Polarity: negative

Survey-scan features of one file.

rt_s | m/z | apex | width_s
102 | 739.052 | 1.9e2 | 8
102 | 1130.026 | 1.8e2 | 7
102 | 741.029 | 1.6e2 | 10
102 | 717.070 | 1.4e2 | 8
102 | 259.017 | 1.2e2 | 11
102 | 161.990 | 9.3e1 | 9
102 | 1129.021 | 8.1e1 | 7
102 | 360.026 | 1.2e3 | 26
102 | 358.603 | 2.4e2 | 5
102 | 437.990 | 1.3e2 | 4
102 | 526.954 | 1.2e2 | 7
103 | 361.046 | 1.8e2 | 10
103 | 690.018 | 1.4e2 | 10
112 | 763.222 | 2.2e2 | 4
114 | 611.147 | 2.0e2 | 4
114 | 180.070 | 7.9e1 | 4
114 | 513.148 | 2.7e2 | 5
116 | 1241.392 | 1.8e2 | 3
116 | 779.219 | 8.1e1 | 4
117 | 1242.410 | 8.2e1 | 4
118 | 515.163 | 1.8e2 | 4
119 | 763.216 | 1.8e2 | 3
119 | 645.190 | 1.5e2 | 4
120 | 295.110 | 1.8e2 | 4
121 | 450.060 | 8.9e2 | 4
121 | 452.059 | 1.6e2 | 4
121 | 647.207 | 1.5e2 | 3
124 | 685.185 | 3.2e2 | 4
125 | 1079.328 | 1.1e2 | 7
125 | 1079.843 | 7.3e1 | 4
126 | 645.196 | 1.6e2 | 3
127 | 1385.448 | 9.3e1 | 11
128 | 1385.429 | 8.4e1 | 4
131 | 340.128 | 1.4e2 | 2
133 | 303.077 | 1.2e2 | 3
135 | 470.969 | 2.0e2 | 3
135 | 796.007 | 9.9e1 | 5
136 | 798.010 | 1.3e3 | 5
136 | 783.055 | 4.6e2 | 6
136 | 769.062 | 4.2e2 | 6
136 | 800.010 | 3.3e2 | 5
136 | 372.000 | 3.7e3 | 4
136 | 195.036 | 1.5e2 | 5
136 | 1215.146 | 7.5e1 | 3
137 | 745.096 | 3.7e3 | 3
137 | 452.004 | 3.7e3 | 3
137 | 374.031 | 3.5e3 | 4
137 | 372.487 | 3.0e3 | 3
137 | 372.642 | 2.9e3 | 2
137 | 1172.072 | 1.3e3 | 5
137 | 825.055 | 1.1e3 | 3
137 | 1171.064 | 9.5e2 | 5
137 | 372.894 | 9.2e2 | 3
137 | 665.141 | 7.2e2 | 4
137 | 130.036 | 6.9e2 | 4
137 | 259.016 | 6.8e2 | 4
137 | 373.270 | 6.2e2 | 4
137 | 373.619 | 5.8e2 | 3
137 | 374.609 | 5.6e2 | 3
137 | 1118.156 | 4.0e2 | 3
137 | 274.994 | 3.5e2 | 5
137 | 241.006 | 3.2e2 | 4
137 | 373.436 | 3.0e2 | 3
137 | 531.964 | 3.0e2 | 3
137 | 290.989 | 2.2e2 | 4
137 | 905.005 | 2.2e2 | 3
137 | 1142.113 | 2.1e2 | 5
137 | 878.977 | 1.4e2 | 5
137 | 877.972 | 1.4e2 | 4
137 | 209.995 | 1.4e2 | 4
137 | 227.027 | 1.3e2 | 5
137 | 1544.117 | 1.3e2 | 3
137 | 320.965 | 1.2e2 | 3
137 | 614.061 | 1.2e2 | 4
137 | 1156.099 | 1.1e2 | 4
137 | 194.016 | 1.1e2 | 4
137 | 1170.077 | 1.1e2 | 4
137 | 1178.062 | 8.6e1 | 3
137 | 1252.037 | 7.8e1 | 3
137 | 1140.139 | 7.4e1 | 5
138 | 534.106 | 1.6e2 | 3
138 | 895.983 | 1.2e2 | 4
138 | 292.093 | 1.0e2 | 4
138 | 796.021 | 9.7e1 | 5
138 | 1135.182 | 9.4e1 | 5
138 | 260.024 | 7.7e1 | 3
138 | 896.980 | 1.3e2 | 5
139 | 767.080 | 3.8e2 | 6
139 | 1282.225 | 1.9e2 | 3
139 | 770.067 | 1.3e2 | 6
139 | 771.057 | 1.0e2 | 3
139 | 718.054 | 2.4e2 | 6
139 | 909.171 | 2.3e2 | 3
139 | 801.016 | 1.5e2 | 6
140 | 536.115 | 9.0e1 | 4
140 | 470.970 | 2.1e2 | 4
140 | 1070.236 | 1.0e2 | 3
143 | 418.091 | 1.6e2 | 3
144 | 464.071 | 2.1e3 | 3
144 | 481.065 | 8.2e1 | 4
